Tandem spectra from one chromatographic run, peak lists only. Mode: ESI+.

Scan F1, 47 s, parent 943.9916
(943.994 100), (882.620 7), (845.290 5), (845.115 8), (829.382 5), (514.844 5), (495.350 14)

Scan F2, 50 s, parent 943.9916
(943.999 100), (941.430 6), (883.823 13), (809.861 7), (756.754 10), (692.575 10), (688.569 11), (611.731 13), (346.244 4)

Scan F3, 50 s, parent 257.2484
(257.245 100), (239.144 18), (225.111 19), (216.868 4), (187.166 6), (174.074 16), (152.988 16), (150.044 26), (99.119 31), (75.046 29)

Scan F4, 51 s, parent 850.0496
(850.054 25), (850.037 27), (813.343 12), (810.009 9), (809.734 3), (808.999 18), (808.004 100), (807.804 8), (790.158 8), (786.081 7), (724.774 5), (675.986 17), (456.836 19), (454.902 12), (431.935 5), (319.927 21), (155.980 3)

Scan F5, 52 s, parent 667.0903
(646.892 4), (623.477 2), (623.031 11), (622.610 2), (622.025 100), (621.952 13), (607.713 4), (583.784 4), (558.026 9), (540.013 3), (537.877 11), (518.006 4), (490.294 2), (483.875 7), (481.947 5), (455.996 6), (353.953 5), (307.943 3), (188.955 8)

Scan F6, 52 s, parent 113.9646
(113.963 100), (91.827 43)

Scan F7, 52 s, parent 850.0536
(850.054 48), (831.148 13), (809.994 40), (809.005 58), (807.994 100), (759.875 19), (742.937 15), (677.989 31), (677.021 25), (671.660 23), (669.275 16), (655.973 36), (627.870 11), (612.815 20), (564.006 23), (500.993 21), (486.715 22), (431.946 16), (407.902 19), (299.934 23), (290.889 12), (177.981 19)

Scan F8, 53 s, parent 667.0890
(646.508 5), (624.036 9), (623.045 18), (622.030 100), (594.908 6), (557.959 4), (540.013 15), (532.886 5), (502.894 5), (475.979 10), (455.982 11), (443.818 4), (413.977 5), (411.982 4), (406.806 4), (402.770 5), (349.953 5), (336.950 4), (289.951 4), (288.919 4), (248.966 5), (229.140 6)

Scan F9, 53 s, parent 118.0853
(118.530 5), (118.085 100), (117.964 18)

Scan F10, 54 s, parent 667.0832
(623.027 18), (622.584 4), (622.032 100), (540.010 17), (508.699 4), (495.997 9), (493.995 5), (453.861 7), (415.972 6), (413.978 4), (395.980 5), (393.163 9), (351.971 5), (333.955 3), (329.959 5), (309.952 9), (296.930 6), (291.908 8), (269.936 7), (265.941 6), (254.924 5), (248.985 5)

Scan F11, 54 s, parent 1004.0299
(945.403 4), (944.990 31), (944.006 100), (928.656 9), (928.175 3), (910.197 6), (896.149 9), (808.869 6), (796.517 6), (644.031 9), (631.939 4), (566.014 9), (565.911 11), (527.919 7), (369.405 2), (84.911 11)

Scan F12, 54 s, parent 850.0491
(850.050 57), (809.026 22), (808.005 100), (778.185 12), (758.994 9), (717.741 9), (666.539 5), (666.406 8), (658.834 18), (583.987 12), (521.991 16), (471.949 25), (463.524 12), (451.939 9), (451.908 10), (411.949 12), (389.001 17), (383.959 25), (328.008 10), (319.923 19), (268.044 15), (153.989 18)

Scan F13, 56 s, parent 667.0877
(624.042 5), (623.115 4), (623.027 26), (622.951 6), (622.033 100), (558.021 15), (541.040 6), (539.995 12), (477.985 7), (457.994 6), (456.992 7), (413.976 10), (370.838 7), (351.966 5), (329.956 12), (290.912 4), (289.937 6), (282.959 4), (274.939 8), (271.926 5), (247.983 7), (197.101 6)

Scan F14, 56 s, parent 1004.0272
(958.763 4), (946.020 6), (945.007 48), (943.992 100), (922.023 23), (913.742 16), (803.719 16), (763.779 18), (744.897 13), (715.588 13), (684.562 17), (423.020 12), (206.820 19)

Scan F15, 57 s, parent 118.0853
(118.085 100), (91.067 9)

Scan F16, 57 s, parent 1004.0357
(957.947 6), (946.250 1), (946.012 4), (945.013 20), (944.924 8), (944.628 5), (944.000 100), (931.031 5), (915.576 5), (818.860 7), (774.865 1), (741.741 7), (741.629 2), (709.907 5), (704.677 6), (489.803 7), (381.409 6)

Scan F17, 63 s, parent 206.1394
(206.141 100), (186.959 24), (170.118 22), (76.075 18)

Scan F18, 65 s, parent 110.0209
(99.403 5), (98.512 100), (97.009 31), (90.005 33), (87.003 17)

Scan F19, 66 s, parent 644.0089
(626.517 100), (599.741 18), (573.837 56), (519.931 89), (490.014 79), (465.052 66), (374.129 59), (369.817 24)

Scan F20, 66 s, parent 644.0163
(644.010 100), (607.895 12), (541.743 22), (473.931 16), (419.884 17), (418.812 4), (349.933 18)

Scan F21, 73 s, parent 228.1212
(228.118 100), (208.996 21), (204.963 38), (186.958 70), (163.937 4), (149.056 6), (141.957 14), (128.951 20), (124.956 15)

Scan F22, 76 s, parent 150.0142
(150.014 100), (132.002 16), (131.933 17), (119.087 18), (89.065 6)

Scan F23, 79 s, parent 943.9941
(943.990 100), (851.013 5), (767.990 16), (670.927 9), (608.770 5), (487.980 12), (387.843 13)

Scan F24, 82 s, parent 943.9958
(943.987 100), (922.017 7), (888.715 12), (866.971 6), (850.558 6), (843.944 8), (815.132 6), (711.281 13), (637.969 5), (620.906 2), (613.926 6), (596.796 7), (575.146 10), (568.034 9), (542.963 6), (492.825 10), (486.960 5), (460.703 10)

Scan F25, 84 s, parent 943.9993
(943.993 100), (899.074 12), (787.092 11), (779.888 10), (703.526 14), (700.773 11), (630.771 9), (618.797 9), (615.126 5), (499.757 10)

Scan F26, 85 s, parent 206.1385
(206.135 100), (189.004 19), (186.953 16), (170.116 16), (145.930 16), (117.089 18)

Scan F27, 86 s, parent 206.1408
(206.138 100), (193.833 3), (188.127 18), (186.957 14), (168.944 9), (127.093 8), (105.066 13)

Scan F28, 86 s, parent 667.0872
(624.019 5), (623.028 29), (622.034 100), (621.967 4), (606.785 4), (589.780 7), (541.672 4), (540.004 15), (507.045 5), (475.981 11), (455.995 4), (416.982 6), (393.973 7), (371.975 4), (336.946 4), (292.944 5), (287.948 13), (270.920 6), (267.944 9), (231.913 5), (225.971 6), (142.940 6)

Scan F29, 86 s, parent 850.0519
(850.046 37), (810.437 5), (809.019 9), (808.144 9), (807.998 100), (743.080 12), (735.910 8), (693.983 16), (678.015 9), (675.993 7), (640.479 14), (561.976 10), (560.828 9), (557.751 2), (555.549 5), (554.715 12), (543.921 10), (432.924 14), (431.954 11), (236.965 12)

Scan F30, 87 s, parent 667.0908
(626.617 2), (623.041 12), (622.028 100), (621.947 6), (621.879 7), (540.007 11), (533.054 4), (504.796 3), (483.515 2), (475.996 9), (456.016 3), (431.800 4), (416.971 3), (415.973 4), (391.980 7), (373.967 3), (352.938 6), (289.954 2), (248.915 2), (229.922 3), (215.130 4), (206.970 3)

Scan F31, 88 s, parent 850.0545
(837.132 16), (829.109 18), (811.036 4), (810.007 16), (809.061 27), (809.002 13), (807.996 100), (792.813 31), (718.857 14), (696.003 26), (656.967 17), (578.747 7), (570.614 10), (568.723 22), (543.982 37), (415.874 19), (245.928 21), (227.921 18), (225.014 26), (208.087 31)

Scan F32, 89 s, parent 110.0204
(110.018 13), (101.219 3), (99.012 18), (98.511 100), (98.430 19), (97.509 16), (89.507 49)

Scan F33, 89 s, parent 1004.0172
(985.008 11), (945.952 13), (944.986 26), (943.997 100), (926.969 7), (913.698 10), (910.011 6), (792.026 13), (777.703 5), (748.866 8), (747.035 6), (746.998 5), (525.394 13), (371.015 10), (228.117 21)

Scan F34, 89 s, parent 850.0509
(850.051 30), (808.985 11), (808.940 11), (808.000 100), (807.938 12), (742.312 11), (734.718 11), (675.970 21), (655.961 16), (639.156 10), (584.974 13), (563.956 12), (556.329 17), (543.950 14), (452.105 10), (411.937 17), (409.988 13), (319.924 12), (299.925 13), (297.931 11), (252.115 9), (248.908 11)

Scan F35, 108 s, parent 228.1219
(211.133 83), (206.890 100), (181.949 96)

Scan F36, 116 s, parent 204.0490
(204.050 85), (188.920 10), (188.129 14), (187.024 100), (186.108 26), (167.015 9), (163.043 10), (160.044 17), (145.933 20), (104.077 14), (104.062 21)

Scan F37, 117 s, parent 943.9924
(943.990 100), (936.623 6), (922.014 9), (905.736 5), (887.870 5), (849.899 10), (841.676 8), (757.143 6), (721.065 8), (710.242 4), (655.968 13), (655.106 4), (652.716 7), (505.782 10), (457.819 7), (310.902 8), (227.094 10)

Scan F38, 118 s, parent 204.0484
(204.047 100), (188.030 17), (187.022 68), (166.967 13), (128.952 20), (104.059 15)

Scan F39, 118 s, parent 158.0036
(158.002 67), (152.993 5), (125.000 22), (116.973 20), (106.991 100)

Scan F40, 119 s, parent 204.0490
(204.047 100), (202.114 4), (188.141 4), (188.025 8), (187.996 2), (187.024 39), (186.972 4), (186.109 4), (184.957 5), (184.043 3), (181.025 4), (175.121 5), (173.070 3), (162.011 3), (104.082 5), (104.040 3), (85.062 3)

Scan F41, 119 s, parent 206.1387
(206.136 100), (189.014 12), (188.130 12), (188.031 22), (186.994 5), (186.954 12), (184.966 15), (170.114 13), (120.054 11)

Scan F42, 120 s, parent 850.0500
(850.049 19), (813.829 6), (808.993 14), (807.997 100), (806.740 6), (791.071 11), (790.009 10), (753.664 5), (739.710 7), (695.045 10), (684.872 9), (676.976 8), (676.583 10), (676.031 10), (655.977 8), (650.769 4), (647.983 8), (635.974 5), (580.771 12), (471.958 15), (395.888 9), (248.926 11)

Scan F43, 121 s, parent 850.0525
(850.055 37), (831.054 7), (823.873 11), (809.997 9), (809.004 34), (808.260 11), (808.000 100), (795.122 3), (734.053 7), (610.900 3), (527.016 8), (490.776 3), (447.922 12), (437.816 3), (276.975 17), (251.904 6), (228.127 12), (140.064 12)

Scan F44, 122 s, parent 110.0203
(110.017 13), (99.009 65), (94.056 77), (79.020 100)

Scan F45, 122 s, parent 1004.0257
(945.983 10), (945.135 18), (945.001 31), (944.873 9), (943.997 100), (886.959 12), (864.146 14), (760.792 10), (735.095 4), (679.617 6), (622.678 8), (608.798 6), (605.338 6), (597.915 14), (390.770 12), (87.058 12)

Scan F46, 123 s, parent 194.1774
(152.025 43), (150.021 80), (136.060 100), (113.966 86), (96.996 68)

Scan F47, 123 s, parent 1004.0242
(965.001 8), (946.312 4), (946.010 8), (944.994 12), (943.993 100), (922.018 13), (871.656 12), (855.108 17), (814.262 16), (789.996 15), (571.876 9), (516.851 16), (506.030 13), (482.969 13)

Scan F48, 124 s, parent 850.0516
(850.059 26), (810.026 11), (809.045 10), (809.005 10), (807.995 100), (786.827 6), (762.854 5), (762.146 6), (684.648 6), (680.059 5), (675.965 6), (670.317 10), (655.980 5), (594.642 5), (583.984 12), (571.110 9), (561.961 8), (543.956 22), (475.195 7), (403.119 6), (366.827 8), (228.926 12)

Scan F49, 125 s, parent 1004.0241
(965.251 5), (945.378 6), (944.991 10), (943.996 100), (943.900 10), (834.240 12), (816.908 4), (727.956 7), (713.973 8), (642.926 13), (594.552 13), (529.932 8), (406.753 22), (257.099 16), (198.107 12)

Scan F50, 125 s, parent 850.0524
(826.773 9), (810.021 7), (809.010 10), (808.336 3), (808.003 100), (683.582 10), (677.980 6), (675.984 13), (674.799 4), (668.869 6), (631.889 13), (563.973 6), (543.980 7), (431.937 6), (412.867 8), (359.021 5), (342.945 11), (337.932 5), (319.926 6), (299.931 6), (194.001 8), (180.064 9)

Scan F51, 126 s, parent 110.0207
(99.013 100), (90.004 25), (87.005 51), (79.018 20), (77.998 31)

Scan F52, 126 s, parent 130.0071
(130.157 71), (129.108 30), (129.053 100)

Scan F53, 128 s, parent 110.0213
(110.017 100), (99.014 27), (98.015 64), (77.997 64)

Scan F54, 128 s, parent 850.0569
(841.256 8), (808.995 20), (808.000 100), (807.581 12), (746.741 14), (742.020 14), (628.727 8), (578.908 17), (564.993 14), (559.180 10), (552.018 14), (550.083 15), (543.973 22), (502.842 14), (468.945 18), (457.837 12), (431.944 12), (248.919 13), (248.007 15), (237.963 21), (228.116 33), (194.005 18)

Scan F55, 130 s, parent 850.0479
(850.044 29), (810.011 11), (808.994 12), (808.958 7), (807.993 100), (805.273 14), (785.919 10), (713.805 8), (675.998 12), (634.783 10), (582.987 13), (538.749 9), (521.961 8), (507.262 10), (503.932 9), (500.995 8), (431.946 8), (322.811 9), (321.919 8), (299.929 14), (227.920 7), (218.917 12)

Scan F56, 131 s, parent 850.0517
(850.040 15), (842.903 12), (809.026 8), (808.144 13), (808.005 100), (777.812 15), (676.017 11), (667.508 6), (631.176 15), (622.870 8), (620.975 5), (603.787 7), (591.138 11), (563.968 12), (552.003 11), (543.943 6), (531.613 16), (523.989 10), (488.073 9), (431.946 16), (247.927 12), (236.955 12)

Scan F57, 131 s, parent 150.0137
(109.003 89), (91.110 29), (91.057 100)

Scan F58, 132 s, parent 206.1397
(206.142 100), (170.982 6), (170.121 10), (142.956 7), (76.076 12)

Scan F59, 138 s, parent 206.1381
(206.140 100), (196.136 14), (188.123 8), (187.021 6), (170.121 9), (163.939 6), (145.927 9), (76.077 16)

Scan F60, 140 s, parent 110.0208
(110.017 17), (99.011 50), (96.011 100), (81.999 80)

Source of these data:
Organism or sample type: Homo sapiens
Instrument: maXis
Run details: material: saliva; dentition stage: Mixed; method: C18 reverse phase, ESI positive, maXis; extract: methanol-water (4:1); clinical group: severe dental caries
Project: Children Saliva
MassIVE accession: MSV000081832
